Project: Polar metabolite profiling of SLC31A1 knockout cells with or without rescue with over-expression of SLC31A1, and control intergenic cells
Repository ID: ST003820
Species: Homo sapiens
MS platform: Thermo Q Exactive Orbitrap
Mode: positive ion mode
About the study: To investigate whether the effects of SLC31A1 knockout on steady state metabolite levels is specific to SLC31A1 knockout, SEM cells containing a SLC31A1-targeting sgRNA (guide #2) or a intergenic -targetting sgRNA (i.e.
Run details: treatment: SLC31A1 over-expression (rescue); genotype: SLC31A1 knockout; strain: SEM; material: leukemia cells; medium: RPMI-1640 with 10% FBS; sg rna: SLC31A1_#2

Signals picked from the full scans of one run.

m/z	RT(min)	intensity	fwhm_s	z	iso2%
432.238	1.84	8.7e5	13	-	-
334.259	1.84	8.1e5	13	-	-
307.154	1.84	7.5e5	9	-	-
149.066	1.84	6.9e5	9	-	-
636.387	1.84	6.5e5	11	-	-
241.143	1.84	6.1e5	9	-	-
470.069	1.86	2.3e6	11	-	-
291.122	1.86	1.6e6	11	-	-
243.183	1.86	1.3e6	13	-	-
302.171	1.86	1.3e6	11	-	-
388.212	1.86	1.2e6	25	-	-
496.304	1.86	1.2e6	16	-	-
749.622	1.86	1.2e6	25	-	-
799.639	1.86	1.1e6	29	-	-
171.138	1.86	1.1e6	11	-	-
638.403	1.86	1.0e6	16	-	-
318.191	1.86	6.8e5	6	-	-
522.320	1.89	2.4e6	14	1	-
106.013	1.89	2.3e6	11	-	-
290.171	1.89	2.1e6	13	-	-
162.076	1.89	1.6e6	11	-	-
269.138	1.89	1.3e6	16	-	-
374.203	1.89	1.1e6	14	-	-
305.138	1.89	1.1e6	13	-	-
362.203	1.89	1.0e6	8	-	-
306.125	1.89	9.7e5	8	-	-
214.118	1.89	8.7e5	11	-	-
544.339	1.89	8.6e5	9	-	-
424.027	1.89	7.7e5	8	-	-
480.272	1.89	7.6e5	9	-	-
480.309	1.89	7.4e5	17	-	-
466.329	1.89	6.9e5	9	-	-
502.293	1.92	1.3e6	17	-	-
246.145	1.92	1.2e6	11	-	-
501.115	1.92	1.2e6	11	-	-
144.102	1.92	1.1e6	14	-	-
284.222	1.92	8.3e5	9	-	-
101.060	1.92	8.1e5	8	-	-
652.414	1.92	7.4e5	17	-	-
158.154	1.94	2.0e6	17	-	-
